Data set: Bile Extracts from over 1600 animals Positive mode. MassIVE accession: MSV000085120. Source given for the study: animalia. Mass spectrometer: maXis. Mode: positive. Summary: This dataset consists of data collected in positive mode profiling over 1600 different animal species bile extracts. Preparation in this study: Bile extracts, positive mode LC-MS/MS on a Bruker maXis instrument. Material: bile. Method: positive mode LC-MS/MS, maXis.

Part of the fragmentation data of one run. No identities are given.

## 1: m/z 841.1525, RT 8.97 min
146.9822:15 184.0712:11 226.9551:6 294.9455:2 362.9195:2 413.2560:3 447.3428:5 448.3425:2 633.5825:5 654.5709:2 654.6035:3 655.5698:4 655.5997:5 656.5668:3 778.5845:2 779.5567:5 779.6124:4 780.6125:3 837.6514:2 838.6308:4 839.6405:6 841.1564:100

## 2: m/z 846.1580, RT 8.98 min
146.9820:9 184.0718:35 200.9554:24 226.9516:9 310.9181:4 311.9145:5 368.8781:7 378.9060:4 404.9149:7 627.5300:4 666.4789:5 724.4591:3 782.5582:3 810.5587:5 842.0542:8 842.1531:46 842.7725:4 842.9644:6 843.0477:15 843.1641:100 843.5891:4 844.1572:87

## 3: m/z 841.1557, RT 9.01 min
146.9820:14 158.9606:2 184.0739:13 200.9521:3 226.9503:13 362.9235:3 447.3438:3 633.5822:5 654.6035:5 655.5570:7 655.6027:5 656.5698:3 656.6268:3 778.5634:2 778.6126:5 779.5606:7 780.5628:4 837.6741:2 838.6321:5 838.6927:3 839.6426:5 841.1550:100

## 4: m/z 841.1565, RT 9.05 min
146.9787:40 184.0721:41 200.9493:9 226.9513:32 362.9268:9 413.2776:7 430.9178:7 633.5814:7 654.6108:11 655.5734:15 656.5533:8 778.5735:10 778.6176:10 779.5179:9 779.5634:9 779.6147:8 780.5507:11 837.6794:7 838.5497:5 838.6340:18 839.6351:9 841.1586:100

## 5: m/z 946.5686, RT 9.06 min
146.9443:11 146.9769:47 158.9642:12 200.9523:14 226.9492:25 336.9167:10 472.9069:11 553.2702:9 605.5521:13 606.5444:9 627.5045:18 627.5410:32 628.5175:12 751.5067:31 752.5222:26 753.5296:9 810.4847:23 810.5948:100 811.5392:12 811.5927:42 812.6049:36 813.6094:10

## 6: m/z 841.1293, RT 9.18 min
146.9802:36 184.0755:25 200.9522:22 226.9515:100 270.9746:13 294.9411:17 362.9274:18 430.9015:15 633.5908:10 654.5911:19 655.5011:14 655.5615:22 656.5695:21 778.5497:10 778.6060:15 779.5736:18 780.5587:12 837.7007:9 838.5733:12 838.6303:21 839.6265:9 841.1313:52

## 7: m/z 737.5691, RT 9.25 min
135.0015:12 149.0216:5 158.9584:8 162.1342:5 184.0663:7 200.9535:17 226.9541:23 270.9716:10 326.9003:6 349.2698:6 351.2107:10 353.1983:23 353.2279:49 354.2241:7 413.2671:40 414.2680:7 426.8380:6 669.5541:8 733.5513:5 734.5347:8 735.5574:21 737.5674:100

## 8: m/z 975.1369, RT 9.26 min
135.0000:5 146.9806:4 158.9622:6 216.9200:5 223.0580:4 226.9489:19 362.9165:10 404.9170:4 430.9152:9 438.9164:5 498.8980:4 654.6246:5 686.9798:4 720.8666:4 777.4604:4 779.6304:4 810.6085:9 837.6763:4 838.5860:7 838.6373:5 839.5945:4 975.1422:100

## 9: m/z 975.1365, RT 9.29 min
135.0011:7 146.9791:12 158.9621:14 200.9551:11 226.9492:27 336.9187:6 362.9172:11 413.2614:12 430.8995:12 430.9309:9 495.8747:6 498.9022:9 582.8625:11 725.5674:6 779.5487:6 810.6058:12 811.5828:8 835.6526:8 836.6186:8 837.6703:8 838.6107:12 975.1420:100

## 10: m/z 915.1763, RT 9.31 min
200.9501:4 216.9263:5 226.9478:5 239.1006:2 244.9952:3 270.9758:3 301.2069:2 305.9850:2 314.9888:2 336.9262:4 352.8994:3 378.9167:3 404.9096:2 413.2686:4 415.0403:2 523.3666:2 524.3658:3 627.5334:3 717.4762:2 725.5601:2 782.5792:3 915.1743:100

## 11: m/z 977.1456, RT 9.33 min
146.9762:15 158.9707:10 200.9518:6 216.9241:16 226.9462:35 227.9466:9 270.9760:7 294.9306:8 336.9193:14 362.9213:18 368.8813:10 430.8553:6 430.9068:14 566.8878:7 810.5917:17 811.5578:7 838.6275:15 838.7172:7 839.7145:10 975.0190:12 975.1432:90 977.1447:100

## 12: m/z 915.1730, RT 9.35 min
158.9580:6 200.9568:7 216.9225:5 226.9489:14 299.0592:3 310.8930:3 315.0085:3 328.9437:3 336.9233:10 352.8958:4 362.9356:4 368.7971:4 404.9102:7 413.2688:13 414.2623:3 504.8723:4 523.3817:4 525.3842:5 743.5404:3 780.5948:3 782.5633:4 915.1810:100

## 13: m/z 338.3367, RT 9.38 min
111.0772:5 114.0821:4 128.1097:3 134.8508:2 135.0020:10 201.0466:3 257.0789:6 264.0502:4 277.0687:3 279.0752:100 280.0704:14 297.0836:99 298.0851:11

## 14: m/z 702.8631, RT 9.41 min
135.0058:3 158.9652:12 162.0527:2 184.0724:100 185.0815:4 200.9557:4 226.9508:60 227.9577:2 300.9008:2 362.9282:5 364.8911:3 430.8876:3 430.9297:3 457.2499:2 569.3473:3 569.3801:6

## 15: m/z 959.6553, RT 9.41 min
146.9801:13 158.9607:8 200.9591:8 216.9150:16 218.9156:8 226.9502:43 227.9527:7 244.9787:6 270.9521:6 270.9798:15 301.1271:9 352.9048:7 394.8951:6 412.8254:6 413.2664:100 414.2146:6 414.2647:31 569.3762:49 570.3736:25 633.8552:7 810.5583:8 810.6008:6

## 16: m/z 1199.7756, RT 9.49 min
226.9406:2 472.8792:2 585.8348:2 588.8394:2 717.3778:2 725.5134:2 725.5518:3 751.5388:2 794.7787:2 810.5907:3 811.5737:2 811.6309:2 856.7664:1 866.5984:1 1197.7551:8 1199.7766:100

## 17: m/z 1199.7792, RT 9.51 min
219.1792:3 226.9476:13 243.9212:3 270.9570:3 336.9048:3 352.8893:3 362.9265:3 373.2041:2 446.8732:2 538.8054:2 540.8708:4 650.8535:2 794.8029:3 810.5889:8 811.5527:2 811.6057:3 812.5750:2 841.5413:2 850.5726:3 878.5797:3 1197.7511:7 1199.7809:100

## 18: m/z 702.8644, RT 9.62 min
124.9965:5 134.9984:7 158.9639:24 184.0054:4 184.0720:93 184.8871:4 185.0769:5 200.9463:10 216.9269:6 226.9510:100 227.9538:6 270.9907:3 294.9417:7 315.0119:3 362.9220:7 364.8418:2 366.9266:2 401.9960:3 430.8972:3 646.3996:2

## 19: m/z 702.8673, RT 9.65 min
158.9603:11 184.0726:100 185.0726:4 200.9406:5 216.9144:5 226.8918:4 226.9499:87 228.9546:7 236.9298:3 240.8982:3 244.9753:3 294.9409:3 299.1747:3 311.2575:3 311.9473:3 315.0001:5 362.9045:5 362.9311:5 386.8199:4 430.9128:3 645.3555:4

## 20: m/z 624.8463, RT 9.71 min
158.9650:11 216.9251:22 218.9225:7 226.9501:27 311.2905:10 311.9553:5 340.3480:8 349.9652:4 351.9601:6 373.9581:6 393.9698:5 395.9489:4 413.9749:6 415.9810:6 455.9866:5 475.9948:6 477.9889:13 540.0115:14 558.0189:9 622.0266:100 622.9593:10 623.0359:27

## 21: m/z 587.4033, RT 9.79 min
109.1014:5 119.0844:6 134.0236:8 134.9841:5 135.0009:11 147.1156:7 150.0288:5 158.9646:13 161.1302:6 162.0499:4 175.1452:7 176.9906:6 177.0777:4 200.9544:11 216.9098:6 219.0612:100 220.0621:11 226.9491:9 244.9764:5 382.9907:5 585.4491:14 587.3970:15

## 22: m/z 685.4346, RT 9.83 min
685.4346:100

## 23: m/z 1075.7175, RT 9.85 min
158.9655:4 216.9228:3 226.9517:8 301.1460:4 362.9265:4 413.2647:63 414.2689:17 415.2698:3 430.9125:4 685.2628:5 685.4343:100 686.4396:49 687.4367:12 688.4647:3 726.4874:2

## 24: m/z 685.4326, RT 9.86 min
685.4330:100

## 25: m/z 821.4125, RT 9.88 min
134.0140:3 157.0817:3 158.1188:3 158.1511:5 158.9627:6 184.0737:8 200.9562:5 216.9172:4 226.9509:19 355.0382:2 412.8497:3 422.8822:4 685.1801:3 685.2958:8 685.4374:100 686.2338:5 686.4337:51 687.3157:3 687.4350:18 703.4362:3 726.4357:3 818.6766:3

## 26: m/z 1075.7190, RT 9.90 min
218.9198:3 226.9513:14 270.9750:5 336.9287:3 362.9195:8 413.2625:59 414.2579:14 415.2682:4 430.9156:3 454.2844:2 474.9340:3 626.8890:2 685.2598:4 685.3039:6 685.4346:100 686.4403:45 687.4449:10 688.4397:4 703.4449:3 726.4713:3 810.5911:5 811.5782:2

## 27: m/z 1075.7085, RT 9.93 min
158.9567:3 226.9511:16 270.9709:5 301.1418:4 362.9233:6 413.2653:73 414.2028:3 414.2378:8 414.2712:17 430.8835:3 430.9162:6 474.9603:4 528.8583:3 685.3087:8 685.4313:100 686.3012:6 686.3427:4 686.4360:41 687.4033:7 687.4404:12 810.5912:6 811.6099:4

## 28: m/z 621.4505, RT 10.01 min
158.9652:71 209.1119:24 211.0394:19 216.9188:66 226.9515:72 253.1036:49 254.1014:28 274.0452:18 290.9214:32 297.2299:17 331.9561:34 340.3623:23 413.9738:23 416.9297:18 455.9902:35 476.0190:27 477.9871:57 478.9843:19 540.0131:100 558.0192:38 579.4413:18 621.4462:26

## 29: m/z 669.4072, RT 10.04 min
135.1180:7 147.1144:5 149.1299:6 158.9634:4 161.1277:5 200.9483:5 226.9520:8 233.0115:3 233.0736:100 234.0743:8 255.0575:4 270.9875:4 311.2772:4 311.2950:5 369.3547:11 370.3581:4 413.2673:3 601.3017:5 601.4156:73 602.4172:32 603.4198:7 667.5540:5

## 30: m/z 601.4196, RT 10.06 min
135.0026:8 135.1154:2 147.1206:6 148.1085:2 149.1256:4 151.1503:2 158.9636:4 161.1037:2 161.1342:4 175.1473:3 189.1633:3 200.9471:7 226.9554:4 233.0141:3 233.0748:100 234.0803:11 235.0839:3 243.2079:3 270.9698:3 287.2738:4 369.3484:11 601.4249:25

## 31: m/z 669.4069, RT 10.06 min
95.0863:3 134.9996:7 158.9581:4 162.1416:4 175.1492:8 200.9522:9 201.1642:4 226.9508:11 233.0746:100 234.0504:4 234.0835:8 251.0812:3 255.0649:4 270.9688:4 311.2921:9 369.3362:3 601.3213:6 601.4211:59 602.3221:3 602.4240:24 603.4342:3 667.5920:5

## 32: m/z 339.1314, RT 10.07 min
95.0873:2 121.0991:2 123.1109:2 125.0919:3 126.9780:3 135.0025:7 210.0796:2 223.2032:2 259.0654:5 264.0443:4 278.9803:3 279.0732:100 280.0729:17 281.0876:2 297.0847:57 298.0866:12

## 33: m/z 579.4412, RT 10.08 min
161.1345:6 176.1453:5 179.0281:5 210.1104:9 211.0933:100 212.0995:13 216.9273:5 238.0392:5 577.2907:6 579.4424:33

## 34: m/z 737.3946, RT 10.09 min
134.9997:9 135.1181:8 147.1085:8 158.9618:8 200.9538:15 226.9515:59 231.2088:7 233.0759:100 234.0772:9 260.9508:10 270.9800:44 367.1842:13 367.2145:24 369.2132:14 370.2191:9 413.2599:22 533.0005:6 601.4224:52 602.4216:29 603.4374:10 735.4678:13 735.5349:18

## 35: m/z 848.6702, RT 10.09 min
134.0221:6 158.9659:14 216.9234:16 226.9306:14 226.9489:22 233.0850:5 242.0287:6 244.9769:6 259.9257:7 260.9485:8 270.9805:12 301.1844:5 312.0490:5 411.0624:6 422.8928:5 449.9856:6 508.8922:6 576.8934:6 577.2856:8 602.3938:6 784.4337:6 848.6644:100

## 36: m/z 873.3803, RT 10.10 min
135.0013:10 146.9854:8 158.9608:19 200.9494:18 226.9528:100 233.0769:18 268.9522:8 270.9761:28 294.9377:10 362.9270:19 420.8895:8 430.9176:15 601.2724:7 601.3620:23 601.4227:52 602.3558:11 602.4215:22 735.5512:7 737.3986:14 751.5269:7 810.5992:7 871.7515:8

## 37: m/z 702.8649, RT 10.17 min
116.0525:2 135.0027:5 158.9641:47 184.0734:33 185.0761:2 218.9149:2 218.9638:2 226.8736:5 226.9503:100 227.9563:6 254.9828:2 294.9393:7 296.9034:2 362.9203:10 414.2637:2 429.9562:2

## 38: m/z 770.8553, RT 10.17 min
135.0057:2 158.9230:2 158.9647:18 184.0740:3 216.9213:2 226.8907:3 226.9527:100 227.9474:3 294.9336:6 362.9237:12 413.2542:3 430.8653:3 430.9044:5

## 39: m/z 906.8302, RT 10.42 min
134.9980:6 158.9625:16 176.0723:4 216.9271:4 226.9518:100 227.9549:9 270.9812:8 294.9368:7 336.9307:4 361.8700:5 362.8558:4 362.9248:29 404.9207:4 413.2518:5 430.9171:32 498.8990:9 566.8970:7 609.8314:4 835.6640:4 836.6387:5 837.6423:3 839.6646:4

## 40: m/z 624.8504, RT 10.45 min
103.0054:7 135.0019:8 158.9647:12 200.9480:5 216.9243:36 218.9201:7 226.9483:38 227.9593:6 331.9482:6 340.3540:7 393.9773:7 411.9888:6 477.9955:14 540.0048:24 540.8649:6 540.9774:7 557.9620:5 558.0123:6 559.0219:6 621.9017:7 622.0310:100 623.0464:24

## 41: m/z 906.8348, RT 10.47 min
134.9991:8 146.9831:3 158.9619:18 162.0507:4 200.9466:3 216.9211:4 226.9531:100 227.9577:5 264.2634:4 270.9771:8 294.9415:7 298.0275:5 336.9144:6 362.9213:31 363.9325:4 406.9415:4 430.9144:27 498.9119:10 655.5909:5 778.6095:6 836.6598:8 837.6764:4

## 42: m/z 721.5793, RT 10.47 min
134.9973:8 158.9715:13 200.9531:9 226.9534:26 243.9405:5 244.9826:14 270.9799:9 314.9986:8 335.2258:8 337.1925:4 351.1530:4 351.2094:23 352.2298:4 353.2290:100 354.2355:18 355.2328:4 430.9084:5 542.4913:5 718.5388:4 719.4663:5 719.5483:23 721.5722:74

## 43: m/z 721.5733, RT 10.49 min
109.1019:3 135.1130:3 149.1300:2 158.9639:6 176.0656:5 195.1012:3 200.9479:4 226.9441:14 243.9458:3 244.9782:5 270.9645:3 335.2164:6 351.2077:13 352.2135:3 353.1617:10 353.2286:100 354.1486:2 354.2369:18 379.9316:3 413.2610:4 719.5536:16 721.5728:59

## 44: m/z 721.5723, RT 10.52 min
135.0019:6 158.9630:4 175.0254:5 200.9534:5 216.9227:4 226.9531:23 243.9419:4 244.9571:4 244.9794:14 314.9965:4 337.2394:4 351.1548:5 351.2175:22 352.2111:5 353.2265:100 354.2305:35 355.2334:5 369.3561:4 542.4922:6 718.5366:4 719.5444:18 721.5739:70

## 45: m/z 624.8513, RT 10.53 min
135.0050:5 158.9637:13 200.9357:6 216.9129:12 218.9233:7 226.9212:6 226.9502:21 227.9516:5 239.0310:4 259.0856:7 284.9876:4 311.2628:5 311.2877:5 455.9851:5 475.9758:4 477.9813:10 540.0062:18 558.0217:8 621.6589:5 622.0269:100 622.9869:9 623.0378:21

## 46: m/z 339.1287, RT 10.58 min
100.0737:3 107.0836:3 109.1021:3 114.0879:4 134.9998:11 210.0595:3 210.0822:3 247.2461:3 264.0356:4 265.0174:3 279.0714:100 280.0775:12 297.0259:3 297.0812:60 298.0905:12 299.0519:3

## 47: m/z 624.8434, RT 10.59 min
134.9990:4 149.0208:6 158.9670:18 200.9494:5 207.9583:3 216.9217:8 226.9486:28 227.9594:4 228.9609:3 259.0851:4 270.9737:6 393.9514:4 413.9771:4 455.9953:6 456.9760:4 477.9928:8 540.0112:14 558.0343:9 621.7273:4 621.8729:5 622.0309:100 623.0277:16

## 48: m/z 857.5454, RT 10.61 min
146.9788:7 158.9650:10 200.9478:8 204.0612:10 216.9172:12 226.9492:70 243.9340:11 244.9776:17 270.9798:8 311.9208:10 314.9982:16 353.2241:53 354.2192:19 362.9367:6 380.9595:8 447.9115:6 448.9429:8 719.5665:7 721.4460:10 721.5662:100 722.5842:46 723.5706:19

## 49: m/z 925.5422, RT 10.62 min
158.9663:44 200.9519:5 226.9028:4 226.9503:100 294.9395:5 310.9319:5 313.0259:4 314.9940:8 352.8938:4 353.2224:6 354.2440:5 362.9389:4 379.9190:4 430.9129:4 447.8765:4 514.9940:5 566.8933:5 721.5776:14 722.4899:4 722.5677:9 723.5684:8 921.9938:4

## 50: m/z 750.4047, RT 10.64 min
135.0031:7 149.0110:2 158.9641:9 216.9262:4 226.9467:13 270.9785:9 271.9703:3 301.1401:3 342.8651:2 413.2263:5 413.2676:23 414.2496:5 414.2734:6 709.1874:3 709.2247:7 709.3816:100 710.2782:6 710.3832:48 711.3765:55 712.2737:2 712.3852:17 713.3579:4

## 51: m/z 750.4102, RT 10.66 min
135.0066:4 158.9580:5 158.9715:5 216.9223:5 226.9537:12 260.9507:3 270.9719:9 336.9349:3 413.2666:16 414.2585:4 653.3215:2 693.2789:2 693.3478:4 694.3608:2 709.1418:4 709.3789:100 710.3888:46 711.3829:63 712.3807:21 713.4042:3 747.5557:2 750.4052:6

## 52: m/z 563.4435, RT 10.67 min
153.0157:6 158.9642:76 193.0804:5 195.0977:54 196.0969:6 226.8975:5 226.9507:100 273.9924:7 282.2714:17 310.3080:13 352.8812:5 369.1366:5

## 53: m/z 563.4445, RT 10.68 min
136.0066:4 158.9383:17 158.9649:87 176.0701:5 195.0992:20 226.9529:100 282.2188:4 282.2754:7 310.3106:11 563.4528:6

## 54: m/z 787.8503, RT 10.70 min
124.9991:3 135.0040:3 146.9811:5 158.9603:2 176.0692:3 184.0737:100 185.0748:4 226.9532:16 243.9416:4 270.9748:2 311.9339:2 315.0130:2 351.2211:2 353.2321:13 354.2389:2 437.1976:2 605.5294:2 719.5731:3 721.5760:25 722.5841:8

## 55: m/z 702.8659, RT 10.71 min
135.0081:3 158.9633:39 162.0500:6 184.0719:16 200.9405:3 226.9519:100 227.9539:6 294.9370:4 317.2066:12 318.2099:2 319.2171:4 320.2346:2 321.2354:5 362.9223:11 364.9255:3 419.2945:4 430.9081:3 700.5360:2

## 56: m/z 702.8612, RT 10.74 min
158.9628:29 159.9624:2 184.0724:11 226.9516:100 227.9531:3 294.9373:4 317.2090:8 321.2316:2 362.9166:5 430.9128:2

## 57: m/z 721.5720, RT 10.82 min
135.0047:8 158.9638:17 174.9507:8 200.9485:14 226.9524:46 227.9500:7 243.9403:9 244.9758:16 270.9679:12 312.9505:7 314.9959:10 351.2135:46 352.2145:11 353.1834:18 353.2296:100 354.2338:19 355.1827:7 413.2697:9 718.4835:7 718.5270:7 719.5425:30 721.5709:63

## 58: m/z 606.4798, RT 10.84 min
105.0709:3 134.9948:3 135.0063:5 158.9650:3 164.0321:3 200.9508:41 226.9523:6 238.1396:100 239.1380:19 263.9413:3 270.0004:4 495.3246:4 606.4773:37

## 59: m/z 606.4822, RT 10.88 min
134.0188:7 135.0028:16 158.9688:5 200.9157:9 200.9514:52 238.1419:100 239.1476:11 270.9636:10 283.2617:5 336.9167:4 604.3848:4 606.4866:17

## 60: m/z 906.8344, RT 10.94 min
107.9731:2 134.9940:4 146.9858:3 158.9599:19 202.9931:3 216.9147:4 226.9510:100 227.9510:6 243.9356:3 265.2562:3 294.8688:4 294.9135:6 294.9419:11 295.9794:3 298.0123:3 360.0211:2 362.9264:40 430.9130:32 498.9050:13 566.8728:7 634.9045:3 703.5586:3

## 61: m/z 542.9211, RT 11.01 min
107.9485:5 134.9683:8 135.0030:100 136.0081:5 153.0142:7 176.0512:5 200.9505:49 204.0623:9 226.9550:5 256.2644:5 269.9874:5 270.9485:14 270.9728:22 312.2868:9 540.5213:7

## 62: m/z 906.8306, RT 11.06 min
135.0049:6 146.9781:3 158.9645:19 226.8601:2 226.9514:100 227.9561:4 228.9523:2 270.9730:4 294.9414:15 362.9270:49 413.2748:2 430.9153:26 431.9146:4 432.9130:3 435.1498:3 481.2311:2 498.9022:8 566.9138:3 655.5627:4 703.5198:4 836.6871:2 838.6475:3

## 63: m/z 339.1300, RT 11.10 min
108.0914:3 134.0195:5 135.0013:15 239.0585:4 258.9208:3 259.0657:8 277.0724:7 279.0231:6 279.0727:100 280.0750:16 282.2758:4 297.0823:74 298.0510:4 298.0867:11 321.3209:4
